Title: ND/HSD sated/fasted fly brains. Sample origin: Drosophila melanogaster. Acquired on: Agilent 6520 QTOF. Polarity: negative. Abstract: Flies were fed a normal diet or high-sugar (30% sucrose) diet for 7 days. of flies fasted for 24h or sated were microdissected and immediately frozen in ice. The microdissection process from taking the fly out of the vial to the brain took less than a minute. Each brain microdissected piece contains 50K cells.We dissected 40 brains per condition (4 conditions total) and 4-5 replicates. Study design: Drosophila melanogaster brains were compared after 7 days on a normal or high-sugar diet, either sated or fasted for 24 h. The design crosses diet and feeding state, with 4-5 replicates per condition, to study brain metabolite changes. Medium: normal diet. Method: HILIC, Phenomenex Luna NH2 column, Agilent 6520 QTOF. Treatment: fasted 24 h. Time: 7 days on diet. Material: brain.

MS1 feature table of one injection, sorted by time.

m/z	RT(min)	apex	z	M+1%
171.141	0.99	9.6e2	-	-
338.897	1.01	1.3e3	-	-
193.054	1.01	1.2e3	-	-
233.922	1.03	9.8e2	-	-
435.085	1.03	8.8e2	-	-
235.182	1.03	7.0e2	-	-
210.924	1.04	2.1e3	-	-
176.981	1.04	7.9e2	-	-
969.006	1.06	1.0e3	-	-
310.900	1.13	1.0e3	-	-
606.000	1.14	6.7e2	-	-
257.922	1.18	8.5e2	-	-
395.867	1.18	7.6e2	-	-
199.169	1.18	6.7e2	-	-
234.921	1.21	8.8e2	-	-
114.925	1.21	6.9e2	-	-
177.040	1.28	9.1e2	-	-
261.055	1.31	7.2e2	-	-
247.047	1.33	1.5e3	-	-
120.039	1.33	8.3e2	-	-
706.999	1.33	6.8e2	-	-
352.858	1.34	8.3e2	-	-
274.880	1.34	6.9e2	-	-
186.975	1.36	7.0e2	-	-
209.069	1.36	6.6e2	-	-
233.042	1.39	8.3e2	-	-
398.862	1.41	8.1e2	-	-
807.996	1.41	6.9e2	-	-
330.917	1.41	6.9e2	-	-
248.975	1.44	2.1e3	-	-
257.925	1.44	7.0e2	-	-
352.851	1.44	6.7e2	-	-
214.913	1.46	8.6e2	-	-
234.922	1.48	8.6e2	-	-
358.878	1.48	6.7e2	-	-
312.909	1.49	1.0e3	-	-
286.910	1.51	1.8e3	-	-
254.905	1.54	6.8e2	-	-
337.894	1.59	7.9e2	-	-
609.554	1.63	8.6e2	-	-
597.528	1.64	1.4e3	-	-
637.585	1.64	9.8e2	-	-
253.214	1.64	9.0e2	-	-
235.181	1.64	8.8e2	-	-
209.067	1.64	7.1e2	-	-
596.332	1.66	1.3e3	-	-
431.136	1.66	8.6e2	-	-
149.010	1.66	7.5e2	-	-
706.992	1.66	7.3e2	-	-
594.515	1.66	6.8e2	-	-
653.299	1.68	1.3e3	1	44
549.534	1.68	9.1e2	-	-
577.562	1.68	9.0e2	-	-
431.142	1.68	8.0e2	-	-
315.076	1.68	7.9e2	-	-
508.477	1.69	1.6e3	-	-
534.488	1.69	1.4e3	-	-
562.518	1.69	1.1e3	-	-
969.002	1.69	1.1e3	-	-
308.294	1.71	2.0e3	1	22
284.269	1.71	1.5e3	-	-
242.176	1.71	1.3e3	-	-
298.261	1.71	1.2e3	-	-
507.488	1.71	1.1e3	-	-
177.038	1.71	8.4e2	-	-
389.279	1.73	1.9e3	-	-
415.310	1.73	1.3e3	-	-
585.509	1.73	9.6e2	-	-
613.541	1.73	8.7e2	-	-
414.299	1.73	8.2e2	-	-
669.162	1.73	7.9e2	-	-
830.609	1.74	1.7e3	1	45
411.273	1.74	1.3e3	-	-
334.237	1.74	1.2e3	-	-
316.243	1.74	1.2e3	-	-
379.221	1.76	1.7e3	-	-
704.457	1.76	1.5e3	-	-
828.577	1.76	1.1e3	-	-
1030.011	1.76	1.0e3	-	-
770.566	1.76	7.0e2	-	-
688.461	1.76	6.9e2	-	-
421.155	1.78	1.7e3	-	-
704.463	1.78	1.5e3	-	-
659.471	1.78	1.5e3	-	-
764.534	1.78	1.5e3	1	46
812.538	1.78	1.2e3	-	-
804.572	1.78	1.2e3	1	68
768.546	1.78	1.1e3	1	51
387.274	1.78	1.0e3	-	-
744.557	1.78	9.8e2	-	-
720.459	1.78	8.9e2	-	-
674.472	1.78	8.8e2	-	-
355.164	1.78	7.4e2	-	-
833.599	1.78	6.8e2	-	-
852.539	1.79	1.4e3	1	59
671.460	1.79	1.2e3	-	-
721.475	1.79	9.9e2	-	-
802.557	1.79	9.2e2	-	-
693.449	1.81	1.0e3	-	-
233.046	1.81	9.0e2	-	-
780.547	1.81	8.9e2	-	-
876.542	1.81	6.9e2	-	-
582.344	1.83	1.6e3	-	-
554.328	1.83	1.5e3	-	-
756.549	1.83	1.1e3	1	61
719.461	1.83	9.6e2	-	-
653.304	1.83	9.4e2	-	-
579.344	1.83	8.3e2	-	-
854.556	1.84	9.9e2	-	-
285.044	1.84	8.7e2	-	-
552.330	1.84	8.3e2	-	-
134.973	1.84	7.7e2	-	-
339.034	1.84	6.9e2	-	-
698.491	1.86	1.7e3	-	-
699.298	1.86	1.6e3	-	-
631.480	1.86	1.2e3	-	-
473.277	1.86	1.1e3	-	-
253.033	1.86	1.1e3	-	-
754.561	1.86	1.0e3	-	-
177.042	1.86	9.6e2	-	-
830.590	1.86	8.7e2	-	-
878.553	1.86	8.6e2	-	-
722.488	1.86	8.4e2	-	-
375.294	1.86	8.3e2	-	-
114.924	1.86	7.8e2	-	-
796.547	1.86	7.4e2	-	-
193.053	1.88	1.6e3	-	-
657.492	1.88	1.4e3	-	-
685.529	1.88	1.3e3	-	-
686.486	1.88	1.2e3	-	-
724.510	1.88	1.0e3	-	-
427.357	1.88	1.0e3	-	-
316.244	1.88	8.7e2	-	-
233.922	1.88	7.0e2	-	-
758.559	1.88	6.9e2	-	-
285.101	1.89	1.4e3	-	-
247.048	1.89	1.3e3	-	-
679.316	1.89	9.4e2	-	-
701.520	1.89	8.1e2	-	-
734.476	1.89	6.9e2	-	-
681.297	1.91	1.4e3	-	-
396.350	1.91	1.2e3	-	-
565.346	1.93	1.8e3	-	-
141.016	1.93	1.6e3	-	-
176.982	1.93	1.4e3	-	-
286.909	1.93	1.0e3	-	-
431.145	1.93	9.3e2	-	-
174.956	1.94	1.5e3	-	-
192.903	1.94	1.3e3	-	-
367.215	1.94	8.8e2	-	-
720.480	1.94	7.2e2	-	-
360.194	1.94	6.6e2	-	-
424.332	1.96	1.4e3	-	-
233.047	1.96	1.3e3	-	-
427.360	1.96	9.2e2	-	-
690.551	1.96	9.1e2	-	-
637.587	1.96	7.3e2	-	-
364.224	1.96	6.8e2	-	-
241.056	1.98	1.2e3	-	-
299.033	1.98	1.0e3	-	-
358.289	1.98	7.4e2	-	-
254.904	1.98	7.0e2	-	-
765.535	1.98	6.8e2	-	-
338.269	1.99	1.5e3	-	-
596.333	1.99	1.4e3	-	-
388.270	1.99	1.1e3	-	-
387.268	1.99	1.0e3	-	-
254.959	1.99	8.7e2	-	-
158.125	1.99	8.4e2	-	-
618.515	1.99	8.3e2	-	-
609.555	1.99	8.2e2	-	-
122.967	1.99	8.2e2	-	-
134.973	1.99	8.1e2	-	-
326.231	1.99	7.7e2	-	-
414.293	1.99	7.1e2	-	-
371.263	1.99	6.7e2	-	-
194.939	2.01	2.1e3	-	-
206.163	2.01	1.9e3	-	-
795.557	2.01	1.4e3	-	-
655.573	2.01	1.1e3	-	-
507.487	2.01	1.1e3	-	-
270.881	2.01	1.0e3	-	-
166.042	2.01	1.0e3	-	-
114.926	2.01	9.1e2	-	-
828.586	2.01	7.6e2	-	-
337.213	2.01	7.1e2	-	-
721.472	2.01	7.1e2	-	-
298.262	2.03	2.0e3	-	-
314.080	2.03	1.3e3	-	-
534.490	2.03	1.2e3	-	-
249.023	2.03	7.3e2	-	-
802.569	2.03	6.9e2	-	-
585.511	2.04	1.6e3	1	53
654.578	2.04	1.5e3	-	-
253.031	2.04	1.4e3	-	-
138.940	2.04	1.3e3	-	-
508.477	2.04	1.2e3	-	-
849.604	2.04	1.1e3	1	46
201.125	2.04	9.0e2	-	-
585.343	2.04	9.0e2	-	-
828.570	2.04	8.6e2	-	-
395.214	2.04	8.4e2	-	-
212.909	2.04	7.6e2	-	-
568.500	2.04	7.3e2	-	-
211.049	2.04	6.8e2	-	-
297.048	2.06	2.0e3	-	-
604.524	2.06	1.4e3	-	-
725.511	2.06	1.3e3	-	-
227.200	2.06	1.2e3	-	-
562.519	2.06	1.1e3	-	-
804.570	2.06	1.1e3	-	-
782.563	2.06	9.2e2	1	54
823.585	2.06	9.1e2	-	-
315.077	2.06	8.9e2	-	-
403.314	2.06	7.4e2	-	-
540.272	2.06	6.8e2	-	-
581.342	2.08	1.6e3	-	-
415.304	2.08	1.2e3	-	-
367.341	2.08	1.2e3	-	-
326.238	2.08	1.0e3	-	-
373.049	2.08	9.8e2	-	-
577.562	2.08	9.7e2	-	-
549.533	2.08	9.2e2	1	51
298.048	2.08	7.2e2	-	-
831.600	2.08	6.8e2	-	-
701.512	2.08	6.7e2	-	-
240.060	2.09	1.5e3	-	-
613.541	2.09	1.5e3	-	-
324.231	2.09	1.4e3	-	-
524.275	2.09	1.4e3	-	-
267.108	2.09	1.3e3	-	-
832.590	2.09	1.2e3	1	71
316.245	2.09	1.2e3	-	-
199.165	2.09	1.2e3	-	-
543.462	2.09	1.1e3	-	-
576.494	2.09	1.0e3	-	-
269.034	2.09	9.6e2	-	-
247.170	2.09	8.5e2	-	-
311.237	2.09	8.0e2	-	-
215.138	2.09	7.9e2	-	-
401.269	2.09	7.1e2	-	-
371.254	2.09	7.0e2	-	-
674.271	2.09	6.9e2	-	-
174.058	2.09	6.9e2	-	-
537.510	2.11	1.9e3	-	-
575.488	2.11	1.5e3	-	-
758.570	2.11	1.4e3	1	52
538.517	2.11	1.2e3	-	-
371.068	2.11	1.0e3	-	-
590.498	2.11	9.2e2	-	-
878.561	2.11	8.7e2	-	-
387.262	2.11	8.6e2	-	-
359.215	2.11	8.0e2	-	-
672.471	2.11	8.0e2	-	-
337.219	2.11	7.8e2	-	-
597.335	2.11	7.5e2	-	-
352.317	2.11	7.0e2	-	-
697.476	2.13	2.0e3	-	-
711.306	2.13	2.0e3	1	42
402.314	2.13	2.0e3	-	-
812.544	2.13	1.5e3	-	-
310.306	2.13	1.4e3	-	-
856.569	2.13	7.8e2	-	-
826.547	2.13	6.9e2	-	-
570.466	2.14	1.8e3	-	-
544.453	2.14	1.6e3	1	55
378.220	2.14	1.5e3	-	-
756.562	2.14	1.5e3	-	-
830.598	2.14	1.3e3	-	-
723.495	2.14	1.1e3	1	70
375.204	2.14	1.1e3	-	-
321.216	2.14	9.6e2	-	-
614.541	2.14	9.5e2	-	-
806.568	2.14	8.7e2	-	-
839.561	2.14	7.6e2	-	-
732.524	2.14	6.9e2	-	-
308.223	2.16	2.0e3	-	-
671.465	2.16	1.5e3	-	-
98.952	2.16	1.4e3	-	-
725.510	2.16	1.3e3	-	-
834.585	2.16	1.2e3	1	48
225.022	2.16	1.0e3	-	-
91.022	2.16	1.0e3	-	-
176.928	2.16	9.5e2	-	-
567.540	2.16	8.7e2	-	-
858.589	2.16	8.4e2	-	-
375.288	2.16	7.8e2	-	-
253.217	2.18	1.7e3	-	-
219.174	2.18	1.3e3	-	-
193.042	2.18	1.2e3	-	-
367.219	2.18	9.2e2	-	-
813.547	2.18	9.1e2	-	-
352.248	2.18	8.8e2	-	-
270.878	2.18	8.2e2	-	-
784.572	2.18	7.8e2	-	-
757.576	2.18	7.8e2	-	-
590.493	2.18	7.1e2	-	-
615.537	2.18	7.1e2	-	-
358.284	2.18	6.9e2	-	-
370.260	2.19	2.1e3	-	-
149.008	2.19	1.3e3	-	-
673.477	2.19	1.2e3	-	-
396.347	2.19	1.1e3	-	-
333.233	2.19	8.4e2	-	-
299.258	2.19	8.2e2	-	-
403.309	2.19	7.9e2	-	-
210.149	2.19	6.7e2	-	-
199.164	2.21	1.5e3	-	-
174.955	2.21	1.4e3	-	-
346.221	2.21	1.4e3	-	-
386.254	2.21	1.2e3	-	-
134.973	2.21	1.1e3	-	-
616.520	2.21	9.0e2	-	-
201.125	2.21	8.4e2	-	-
366.235	2.21	7.7e2	-	-
423.157	2.23	9.5e2	-	-
757.563	2.23	9.4e2	-	-
166.046	2.23	8.6e2	-	-
409.215	2.23	7.4e2	-	-
701.505	2.23	6.7e2	-	-
395.215	2.24	1.1e3	-	-
659.491	2.24	1.0e3	-	-
415.302	2.24	9.9e2	-	-
391.206	2.26	1.9e3	-	-
334.235	2.26	1.5e3	-	-
316.243	2.26	1.2e3	-	-
256.239	2.26	1.1e3	-	-
352.243	2.28	1.0e3	-	-
187.112	2.28	7.4e2	-	-
176.931	2.28	6.7e2	-	-
284.273	2.29	1.5e3	-	-
247.045	2.29	1.1e3	-	-
326.234	2.29	9.8e2	-	-
201.123	2.29	7.7e2	-	-
235.176	2.29	6.9e2	-	-
593.584	2.29	6.7e2	-	-
299.028	2.31	1.3e3	-	-
150.984	2.31	1.2e3	-	-
387.266	2.31	9.0e2	-	-
170.118	2.33	1.8e3	-	-
302.284	2.34	1.1e3	-	-
1034.995	2.34	1.0e3	-	-
375.208	2.39	9.6e2	-	-
395.220	2.39	8.4e2	-	-
334.231	2.41	1.6e3	-	-
212.073	2.41	1.4e3	-	-
247.043	2.41	1.1e3	-	-
402.310	2.41	1.1e3	-	-
373.277	2.41	1.0e3	-	-
302.281	2.41	8.9e2	-	-
394.214	2.41	7.8e2	-	-
94.980	2.41	7.3e2	-	-
158.124	2.41	7.2e2	-	-
391.206	2.43	1.8e3	-	-
364.221	2.43	1.4e3	-	-
277.227	2.43	1.2e3	-	-
352.246	2.43	8.5e2	-	-
544.457	2.43	7.0e2	-	-
385.179	2.44	2.1e3	-	-
364.224	2.44	1.8e3	-	-
355.168	2.44	1.2e3	-	-
378.216	2.44	1.1e3	-	-
380.221	2.44	9.6e2	-	-
337.213	2.44	8.5e2	-	-
210.918	2.44	7.8e2	-	-
508.478	2.44	7.2e2	-	-
333.139	2.44	6.6e2	-	-
168.963	2.46	1.6e3	-	-
385.177	2.46	1.6e3	-	-
328.249	2.46	1.6e3	-	-
121.029	2.46	1.4e3	-	-
362.211	2.46	1.4e3	-	-
366.229	2.46	1.1e3	-	-
351.237	2.46	9.4e2	-	-
562.518	2.46	7.6e2	-	-
374.288	2.48	1.1e3	-	-
200.137	2.48	8.4e2	-	-
156.946	2.49	1.9e3	-	-
744.549	2.49	1.3e3	-	-
659.508	2.49	6.8e2	-	-
115.076	2.51	1.8e3	-	-
1078.119	2.51	1.7e3	-	-
827.986	2.51	1.5e3	-	-
227.202	2.51	1.3e3	-	-
1024.012	2.51	1.3e3	-	-
211.131	2.51	1.2e3	-	-
241.215	2.51	9.4e2	-	-
581.953	2.51	9.0e2	-	-
159.081	2.51	8.9e2	-	-
1062.025	2.51	8.8e2	-	-
896.018	2.51	8.7e2	-	-
285.042	2.51	8.3e2	-	-
352.855	2.51	8.3e2	-	-
167.024	2.51	7.8e2	-	-
1005.977	2.51	7.6e2	-	-
603.955	2.51	6.9e2	-	-
867.002	2.53	2.1e3	-	-
199.155	2.53	1.9e3	-	-
1036.066	2.53	1.9e3	1	29
605.997	2.53	1.7e3	-	-
